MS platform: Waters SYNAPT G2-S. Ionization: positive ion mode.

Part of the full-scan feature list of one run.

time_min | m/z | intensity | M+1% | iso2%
0.24 | 131.003 | 5.2e2 | - | -
0.44 | 189.047 | 7.2e3 | - | -
0.44 | 143.041 | 5.8e3 | - | -
0.46 | 112.006 | 8.3e3 | - | -
0.46 | 222.943 | 8.1e3 | - | -
0.46 | 124.036 | 5.7e3 | - | -
0.48 | 273.145 | 3.6e3 | - | -
0.49 | 347.121 | 5.4e3 | - | -
0.49 | 189.160 | 3.2e3 | - | -
0.55 | 141.066 | 7.0e3 | - | -
0.55 | 705.184 | 6.6e3 | - | -
0.55 | 250.093 | 3.1e3 | - | -
0.55 | 689.208 | 2.8e3 | - | -
0.55 | 114.091 | 2.2e3 | - | -
0.55 | 244.078 | 7.7e2 | - | -
0.57 | 189.123 | 9.6e3 | - | -
0.57 | 527.157 | 4.5e3 | - | -
0.57 | 110.071 | 4.2e3 | - | -
0.57 | 102.055 | 3.3e3 | - | -
0.57 | 152.082 | 3.3e3 | - | -
0.57 | 156.077 | 3.1e3 | - | -
0.57 | 125.071 | 3.0e3 | - | -
0.57 | 277.090 | 1.6e3 | - | -
0.57 | 147.112 | 1.6e3 | - | -
0.57 | 306.901 | 1.1e3 | - | -
0.57 | 206.102 | 5.3e2 | - | -
0.59 | 252.972 | 6.3e3 | - | -
0.59 | 268.946 | 6.2e3 | - | -
0.59 | 186.022 | 5.7e3 | - | -
0.59 | 187.108 | 5.6e3 | - | -
0.59 | 245.113 | 4.7e3 | - | -
0.59 | 132.066 | 3.6e3 | - | -
0.59 | 186.076 | 3.1e3 | - | -
0.59 | 291.154 | 2.8e3 | - | -
0.59 | 260.113 | 2.5e3 | - | -
0.59 | 351.176 | 2.1e3 | - | -
0.59 | 258.145 | 2.0e3 | - | -
0.59 | 482.953 | 1.8e3 | - | -
0.59 | 175.108 | 1.7e3 | - | -
0.59 | 318.129 | 1.6e3 | - | -
0.59 | 216.097 | 1.2e3 | - | -
0.59 | 466.979 | 1.1e3 | - | -
0.59 | 146.026 | 9.9e2 | - | -
0.59 | 225.086 | 8.9e2 | - | -
0.59 | 498.928 | 7.7e2 | - | -
0.59 | 275.036 | 6.2e2 | - | -
0.61 | 407.031 | 9.8e3 | - | -
0.61 | 110.060 | 6.9e3 | - | -
0.61 | 231.170 | 6.3e3 | - | -
0.61 | 227.043 | 5.9e3 | 14 | -
0.61 | 128.107 | 5.8e3 | - | -
0.61 | 172.060 | 5.4e3 | - | -
0.61 | 166.097 | 4.4e3 | - | -
0.61 | 133.060 | 4.1e3 | - | -
0.61 | 298.093 | 4.0e3 | - | -
0.61 | 313.052 | 3.7e3 | - | -
0.61 | 168.065 | 2.9e3 | - | -
0.61 | 389.020 | 2.3e3 | - | -
0.61 | 444.986 | 2.2e3 | - | -
0.61 | 239.139 | 2.0e3 | - | -
0.61 | 115.050 | 1.8e3 | - | -
0.61 | 426.063 | 1.8e3 | - | -
0.61 | 200.092 | 1.8e3 | - | -
0.61 | 343.062 | 1.6e3 | - | -
0.61 | 192.033 | 9.8e2 | - | -
0.61 | 299.091 | 9.0e2 | - | -
0.61 | 109.076 | 6.8e2 | - | -
0.61 | 216.086 | 6.3e2 | - | -
0.63 | 171.077 | 5.7e3 | - | -
0.63 | 101.060 | 5.7e3 | - | -
0.63 | 124.087 | 5.5e3 | - | -
0.63 | 341.047 | 5.3e3 | - | -
0.63 | 156.102 | 3.1e3 | - | -
0.63 | 258.097 | 2.9e3 | - | -
0.63 | 183.113 | 2.7e3 | - | -
0.63 | 129.066 | 2.3e3 | - | -
0.63 | 194.092 | 2.2e3 | - | -
0.63 | 111.055 | 2.2e3 | - | -
0.63 | 233.149 | 2.1e3 | - | -
0.63 | 148.097 | 1.2e3 | - | -
0.63 | 218.102 | 7.8e2 | - | -
0.63 | 288.119 | 6.0e2 | - | -
0.64 | 152.057 | 8.4e3 | - | -
0.64 | 429.078 | 8.4e3 | - | -
0.64 | 128.082 | 7.7e3 | - | -
0.64 | 223.108 | 6.6e3 | - | -
0.64 | 130.123 | 5.8e3 | - | -
0.64 | 104.071 | 5.4e3 | - | -
0.64 | 213.087 | 5.4e3 | - | -
0.64 | 315.128 | 4.9e3 | - | -
0.64 | 241.031 | 3.4e3 | - | -
0.64 | 273.156 | 3.0e3 | - | -
0.64 | 253.079 | 2.6e3 | - | -
0.64 | 269.053 | 2.5e3 | - | -
0.64 | 195.076 | 2.3e3 | - | -
0.64 | 112.076 | 1.8e3 | - | -
0.64 | 246.079 | 1.8e3 | - | -
0.64 | 199.108 | 1.7e3 | - | -
0.64 | 375.150 | 1.7e3 | - | -
0.64 | 345.030 | 1.6e3 | - | -
0.64 | 247.078 | 1.4e3 | - | -
0.64 | 164.070 | 1.2e3 | - | -
0.64 | 363.068 | 9.7e2 | - | -
0.64 | 202.107 | 9.3e2 | - | -
0.64 | 181.097 | 9.3e2 | - | -
0.64 | 200.128 | 9.2e2 | - | -
0.64 | 252.055 | 5.0e2 | - | -
0.64 | 310.168 | 4.5e2 | - | -
0.66 | 364.063 | 6.9e3 | - | -
0.66 | 248.113 | 6.9e3 | - | -
0.66 | 543.131 | 6.8e3 | - | -
0.66 | 155.082 | 6.7e3 | - | -
0.66 | 409.074 | 6.3e3 | - | -
0.66 | 154.098 | 5.7e3 | - | -
0.66 | 393.100 | 4.2e3 | - | -
0.66 | 217.068 | 4.1e3 | - | -
0.66 | 257.150 | 3.9e3 | - | -
0.66 | 381.116 | 3.4e3 | - | -
0.66 | 413.105 | 3.3e3 | - | -
0.66 | 330.058 | 3.2e3 | - | -
0.66 | 365.143 | 2.8e3 | - | -
0.66 | 314.084 | 2.8e3 | - | -
0.66 | 408.053 | 2.5e3 | - | -
0.66 | 190.107 | 2.4e3 | - | -
0.66 | 241.080 | 2.1e3 | - | -
0.66 | 214.070 | 2.1e3 | - | -
0.66 | 275.073 | 1.8e3 | - | -
0.66 | 276.107 | 1.8e3 | - | -
0.66 | 127.087 | 1.7e3 | - | -
0.66 | 324.095 | 1.6e3 | - | -
0.66 | 137.070 | 1.6e3 | - | -
0.66 | 188.092 | 1.5e3 | - | -
0.66 | 395.095 | 1.4e3 | - | -
0.66 | 379.121 | 1.2e3 | - | -
0.66 | 244.093 | 1.2e3 | - | -
0.66 | 275.134 | 1.1e3 | - | -
0.68 | 145.050 | 9.5e3 | - | -
0.68 | 215.139 | 4.8e3 | - | -
0.68 | 305.134 | 2.2e3 | - | -
0.68 | 197.005 | 1.7e3 | - | -
0.68 | 247.129 | 1.5e3 | - | -
0.68 | 230.046 | 1.4e3 | - | -
0.68 | 286.092 | 1.4e3 | - | -
0.68 | 136.039 | 1.3e3 | - | -
0.69 | 337.089 | 9.8e3 | - | -
0.69 | 269.074 | 7.6e3 | - | -
0.69 | 155.045 | 6.4e3 | - | -
0.69 | 157.097 | 6.2e3 | - | -
0.69 | 179.045 | 5.0e3 | - | -
0.69 | 175.119 | 3.9e3 | - | -
0.69 | 185.092 | 3.7e3 | - | -
0.69 | 353.084 | 2.7e3 | - | -
0.69 | 196.108 | 2.5e3 | - | -
0.69 | 289.175 | 2.1e3 | - | -
0.69 | 187.071 | 1.1e3 | - | -
0.69 | 178.086 | 1.1e3 | - | -
0.69 | 228.123 | 4.2e2 | - | -
0.71 | 330.118 | 9.4e3 | - | -
0.71 | 168.066 | 6.8e3 | - | -
0.71 | 142.086 | 6.7e3 | - | -
0.71 | 141.066 | 6.7e3 | - | -
0.71 | 331.161 | 6.5e3 | - | -
0.71 | 273.108 | 6.5e3 | - | -
0.71 | 351.158 | 5.2e3 | - | -
0.71 | 126.066 | 5.2e3 | - | -
0.71 | 112.051 | 5.0e3 | - | -
0.71 | 172.097 | 4.9e3 | - | -
0.71 | 124.040 | 4.7e3 | - | -
0.71 | 203.139 | 3.9e3 | - | -
0.71 | 154.061 | 3.6e3 | - | -
0.71 | 244.118 | 3.6e3 | - | -
0.71 | 152.070 | 3.6e3 | - | -
0.71 | 154.086 | 3.4e3 | - | -
0.71 | 291.105 | 3.4e3 | - | -
0.71 | 112.112 | 3.3e3 | - | -
0.71 | 154.050 | 3.1e3 | - | -
0.71 | 219.134 | 3.0e3 | - | -
0.71 | 216.123 | 2.4e3 | - | -
0.71 | 242.114 | 2.2e3 | - | -
0.71 | 275.160 | 2.1e3 | - | -
0.71 | 137.060 | 2.1e3 | - | -
0.71 | 307.080 | 1.8e3 | - | -
0.71 | 302.134 | 1.4e3 | - | -
0.71 | 234.133 | 1.2e3 | - | -
0.71 | 224.140 | 1.1e3 | - | -
0.71 | 268.129 | 1.0e3 | - | -
0.71 | 300.120 | 9.3e2 | - | -
0.71 | 240.086 | 8.2e2 | - | -
0.71 | 256.130 | 6.4e2 | - | -
0.71 | 289.139 | 6.2e2 | - | -
0.73 | 138.055 | 7.4e3 | - | -
0.73 | 303.155 | 4.0e3 | - | -
0.73 | 259.079 | 3.9e3 | - | -
0.73 | 227.103 | 3.6e3 | - | -
0.73 | 112.039 | 3.0e3 | - | -
0.73 | 267.097 | 2.6e3 | - | -
0.73 | 144.113 | 2.4e3 | - | -
0.73 | 186.112 | 2.3e3 | - | -
0.73 | 319.160 | 1.6e3 | - | -
0.73 | 108.044 | 1.6e3 | - | -
